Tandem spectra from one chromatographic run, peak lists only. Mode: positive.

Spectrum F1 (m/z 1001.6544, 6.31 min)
strong (>30%): 520.3362 184.0727 482.3220 521.3412 542.3179
medium (5-30%): 483.3292 1001.6525 385.2663 504.2970 566.3192

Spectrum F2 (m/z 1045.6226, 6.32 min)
strong (>30%): 184.0724 520.3447 544.3395 542.3185 521.3417 566.3190
medium (5-30%): 545.3440 568.3373 504.3090 522.3455

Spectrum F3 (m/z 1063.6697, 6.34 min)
strong (>30%): 184.0721 566.3232 542.3203 590.3145 520.3339 544.3464
medium (5-30%): 567.3194 584.3654 185.0758 543.3259

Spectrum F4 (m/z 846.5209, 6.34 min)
strong (>30%): 566.3193 184.0735 507.2468
medium (5-30%): 567.3254 146.9816 478.2928 337.2725 508.2563 544.3352 185.0786

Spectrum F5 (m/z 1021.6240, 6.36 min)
strong (>30%): 520.3382
medium (5-30%): 542.3183 521.3416 544.3358 184.0728 543.3196 524.2700 522.3427 548.2757 500.2734

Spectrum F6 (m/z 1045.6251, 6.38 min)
strong (>30%): 520.3374 521.3409
medium (5-30%): 542.3188 522.3415 184.0729 104.1080
weak (<5%): 543.3230 544.3335 1041.6726

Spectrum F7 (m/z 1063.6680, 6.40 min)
strong (>30%): 520.3392 544.3378 542.3207 1063.6760
medium (5-30%): 521.3425 545.3419 104.1080 543.3237 1061.6591 184.0732

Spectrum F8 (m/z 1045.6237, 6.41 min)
strong (>30%): 520.3373 521.3433
medium (5-30%): 544.3409 568.3415 542.3211 545.3455 522.3499 184.0745 104.1074 566.3170

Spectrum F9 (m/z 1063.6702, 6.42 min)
strong (>30%): 520.3401 544.3400 542.3215 1063.6759 545.3440
medium (5-30%): 521.3426 104.1076 543.3225 1061.6560 184.0741

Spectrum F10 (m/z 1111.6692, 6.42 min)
strong (>30%): 568.3381 544.3363 542.3194 566.3236 590.3192 104.1079 1111.6786 545.3401 543.3218
medium (5-30%): 569.3397

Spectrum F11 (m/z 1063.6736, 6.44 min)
strong (>30%): 542.3270 544.3372 520.3384
medium (5-30%): 104.1098 545.3493 543.3241 1063.6757 187.1090 566.3217 521.3413

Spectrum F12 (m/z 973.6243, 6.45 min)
strong (>30%): 520.3395 521.3447
medium (5-30%): 104.1076 542.3223 184.0757 566.3220 313.2737 559.2798 488.2530 328.1996

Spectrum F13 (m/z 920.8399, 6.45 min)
strong (>30%): 542.3207 590.3120 543.3130 566.3454 175.1223 299.1383 489.2650
medium (5-30%): 488.2645 544.3386 672.3199

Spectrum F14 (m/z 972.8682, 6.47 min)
strong (>30%): 488.2556 559.2928 246.1546 496.3381 317.1904 489.2583 356.1919 431.2371 175.1180 520.3398

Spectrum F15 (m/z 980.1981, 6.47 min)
strong (>30%): 488.2579 356.1925 518.3207 559.2913 489.2591 175.1197 317.1907 431.2414
medium (5-30%): 801.4230 672.3781

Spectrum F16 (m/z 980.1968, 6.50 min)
strong (>30%): 518.3187 488.2563
medium (5-30%): 356.1917 496.3464 559.2981 520.3427 431.2293 519.3199 317.1878 489.2599

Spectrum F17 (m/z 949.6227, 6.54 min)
strong (>30%): 496.3372 184.0727
medium (5-30%): 497.3431 498.2551 476.2759 499.2623
weak (<5%): 518.3198 498.3413 478.3232 185.0779

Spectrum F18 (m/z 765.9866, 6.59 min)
strong (>30%): 518.3199
medium (5-30%): 104.1081 519.3226 459.2456 496.3384 520.3293

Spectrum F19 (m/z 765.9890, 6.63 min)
strong (>30%): 518.3206 519.3217
medium (5-30%): 104.1084 459.2454 496.3407 184.0708 460.2490
weak (<5%): 520.3220

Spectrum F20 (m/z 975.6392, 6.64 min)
strong (>30%): 496.3385
medium (5-30%): 497.3414 518.3220 104.1087 184.0738 498.3469
weak (<5%): 519.3259

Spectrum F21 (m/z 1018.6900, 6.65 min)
strong (>30%): 496.3374 522.3528 518.3199 184.0718 519.3251
medium (5-30%): 497.3409 104.1073 523.3570 1018.6932 1014.6592

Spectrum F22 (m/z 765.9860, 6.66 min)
strong (>30%): 518.3204 519.3226
medium (5-30%): 104.1069 496.3378 459.2466 184.0702 522.3572 544.3370 520.3237
weak (<5%): 185.0811

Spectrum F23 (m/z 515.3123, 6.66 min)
strong (>30%): 459.2455 104.1077
medium (5-30%): 146.9824
weak (<5%): 460.2511 313.2713 86.0972

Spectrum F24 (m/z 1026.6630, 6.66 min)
strong (>30%): 496.3384 518.3162 544.3383 519.3179
medium (5-30%): 497.3438 545.3322 546.3438 522.3584 104.1070 498.3506

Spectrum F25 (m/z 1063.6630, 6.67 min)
strong (>30%): 518.3187 496.3375 544.3363 104.1089 568.3387
medium (5-30%): 497.3392 519.3269 184.0737 545.3429 485.2625

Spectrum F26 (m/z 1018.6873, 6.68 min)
strong (>30%): 496.3359 184.0732 518.3193 522.3537 519.3253 104.1058
medium (5-30%): 544.3343 497.3414 523.3569 459.2512

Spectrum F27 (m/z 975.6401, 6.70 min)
strong (>30%): 496.3364
medium (5-30%): 497.3394 184.0728 104.1077 498.3457
weak (<5%): 478.3242 480.2990

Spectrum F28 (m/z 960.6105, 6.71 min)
strong (>30%): 480.3067
medium (5-30%): 339.2873 481.3093 462.2957 340.2911 482.3136
weak (<5%): 463.2990 419.2561

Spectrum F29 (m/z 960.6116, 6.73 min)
strong (>30%): 480.3053 522.3525 339.2863
medium (5-30%): 481.3085 523.3551 462.2935 184.0722 340.2844
weak (<5%): 544.3326 482.3163

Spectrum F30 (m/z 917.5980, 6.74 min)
strong (>30%): 480.3020 438.2931 544.3394 339.2853 481.3141
medium (5-30%): 545.3361 439.3016 462.2937 104.1087 522.3475

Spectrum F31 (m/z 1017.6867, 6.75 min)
strong (>30%): 522.3507 496.3392 523.3574
medium (5-30%): 544.3373 184.0742 104.1074 497.3430 545.3313
weak (<5%): 524.3508 498.3407

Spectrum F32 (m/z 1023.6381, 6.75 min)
strong (>30%): 544.3320 522.3519
medium (5-30%): 545.3419 523.3572 485.2571 524.3601 104.1080
weak (<5%): 544.2650 498.3363 525.3660

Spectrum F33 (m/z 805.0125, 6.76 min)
strong (>30%): 544.3359
medium (5-30%): 545.3383 104.1079 485.2592 522.3560
weak (<5%): 105.1110 546.3382

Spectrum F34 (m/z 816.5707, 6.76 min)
strong (>30%): 544.3356 104.1078
medium (5-30%): 545.3375 485.2567 184.0711 486.2676 522.3626
weak (<5%): 546.3370 544.2683 165.0907

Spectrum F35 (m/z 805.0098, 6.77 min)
strong (>30%): 544.3364
medium (5-30%): 545.3338 104.1067 485.2598 522.3523 546.3414

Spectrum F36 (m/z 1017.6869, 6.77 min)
strong (>30%): 522.3557 496.3360
medium (5-30%): 523.3621 544.3330 104.1084 1017.6816 497.3410 184.0704 524.3575 545.3314

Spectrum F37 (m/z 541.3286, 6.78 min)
strong (>30%): 485.2614 104.1076
medium (5-30%): 486.2647
weak (<5%): 146.9812 86.0978 339.2873

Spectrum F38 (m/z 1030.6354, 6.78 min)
strong (>30%): 522.3540
medium (5-30%): 523.3542 544.3353 184.0713 524.3599 104.1083 545.3350
weak (<5%): 510.3494

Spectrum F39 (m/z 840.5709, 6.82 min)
strong (>30%): 544.3353 545.3376
medium (5-30%): 485.2621 104.1080 486.2663 546.3447

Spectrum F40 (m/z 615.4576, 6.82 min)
strong (>30%): 319.2201
medium (5-30%): 320.2258 301.2097 302.2144 319.1493 462.2718 320.1904
weak (<5%): 146.9812 485.2720 158.0999

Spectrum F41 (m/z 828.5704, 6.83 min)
strong (>30%): 532.3388 531.2681 473.2582 533.3403
medium (5-30%): 104.1069 532.2653 146.9822 195.0053 474.2655 544.3355

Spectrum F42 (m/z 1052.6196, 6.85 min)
strong (>30%): 544.3339 545.3396
medium (5-30%): 104.1074 468.2896 522.3508 184.0710 572.3785 532.3432 546.3429
weak (<5%): 512.2861

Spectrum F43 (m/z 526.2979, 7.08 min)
strong (>30%): 184.0723
medium (5-30%): 339.2889 337.2723 185.0761 155.0085 173.0208 341.2981 104.1065
weak (<5%): 86.0976 338.2740

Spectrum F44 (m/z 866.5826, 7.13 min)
strong (>30%): 546.3512
medium (5-30%): 547.3546 487.2755 488.2799 548.3427 184.0758 146.9815 313.2791 524.3698 482.3260

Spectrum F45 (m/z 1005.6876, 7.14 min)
strong (>30%): 524.3698 184.0729 525.3743
medium (5-30%): 526.2879
weak (<5%): 526.3688 506.3636 546.3638 527.2852

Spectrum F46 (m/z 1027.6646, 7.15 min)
strong (>30%): 546.3499 547.3513
medium (5-30%): 184.0745 487.2813 482.3186
weak (<5%): 504.3152 524.3535 526.2875 548.3671 341.3081

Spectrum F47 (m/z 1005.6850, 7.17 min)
strong (>30%): 524.3680 184.0715 525.3699
medium (5-30%): 526.2784 504.3066 482.3278 527.2885 526.3761 546.3542
weak (<5%): 505.3112

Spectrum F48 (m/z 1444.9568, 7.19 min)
strong (>30%): 482.3219
medium (5-30%): 483.3199 963.6579 504.3051 964.6311 546.3423
weak (<5%): 965.6277 524.3616 244.0897 464.3049

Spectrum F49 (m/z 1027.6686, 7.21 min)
strong (>30%): 546.3508
medium (5-30%): 547.3528 487.2749 104.1066 524.3704 548.3647 184.0741
weak (<5%): 525.3707

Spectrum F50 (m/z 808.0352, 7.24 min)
strong (>30%): 546.3515
medium (5-30%): 547.3589 104.1083 487.2768 548.3571
weak (<5%): 524.3678

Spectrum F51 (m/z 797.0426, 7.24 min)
strong (>30%): 546.3512 524.3690
medium (5-30%): 525.3708 547.3553 104.1076 487.2809 184.0726 526.3752
weak (<5%): 548.3604 488.2805

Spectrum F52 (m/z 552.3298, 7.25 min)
strong (>30%): 184.0724
medium (5-30%): 524.3703 104.1083 506.3670 185.0762 525.3710 300.0187 524.2664 283.9982
weak (<5%): 282.0029

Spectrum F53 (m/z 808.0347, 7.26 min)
strong (>30%): 546.3522 547.3555
medium (5-30%): 104.1078 487.2770
weak (<5%): 548.3646 524.3683 184.0730

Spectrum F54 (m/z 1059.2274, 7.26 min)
strong (>30%): 524.3727 546.3494 1047.7450 525.3742
medium (5-30%): 547.3514 1048.7477 104.1081 548.3681 1049.7628 526.3650

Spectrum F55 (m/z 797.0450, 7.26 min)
strong (>30%): 546.3505 524.3697 547.3564
medium (5-30%): 525.3750 104.1085 526.3704 184.0710 548.3554 487.2814

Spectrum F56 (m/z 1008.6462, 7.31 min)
strong (>30%): 524.3698 546.3480
medium (5-30%): 525.3746 104.1061 184.0705
weak (<5%): 341.3119 547.3562 526.3892 524.2940 135.0012

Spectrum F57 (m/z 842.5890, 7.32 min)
strong (>30%): 546.3507 104.1093 487.2777
medium (5-30%): 547.3558 488.2850 524.3550 105.1092
weak (<5%): 184.0661 363.2133 306.9565

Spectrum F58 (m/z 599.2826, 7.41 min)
strong (>30%): 313.1521 184.0732
medium (5-30%): 314.1593 277.1033 279.1173 346.2718 299.1370 340.3031 413.2978 285.1563

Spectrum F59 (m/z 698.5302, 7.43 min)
strong (>30%): 346.2704
medium (5-30%): 347.2730 375.2503
weak (<5%): 376.2572 348.2785

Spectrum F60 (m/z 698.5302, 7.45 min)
strong (>30%): 346.2693
medium (5-30%): 347.2708 375.2467
weak (<5%): 348.2767

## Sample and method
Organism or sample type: Mus musculus
Acquired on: maXis 4G
Treatment: vehicle
Extract: methanol-water (7:3)
Material: jejunum
Project: Bile acids gavage experiment
Accession: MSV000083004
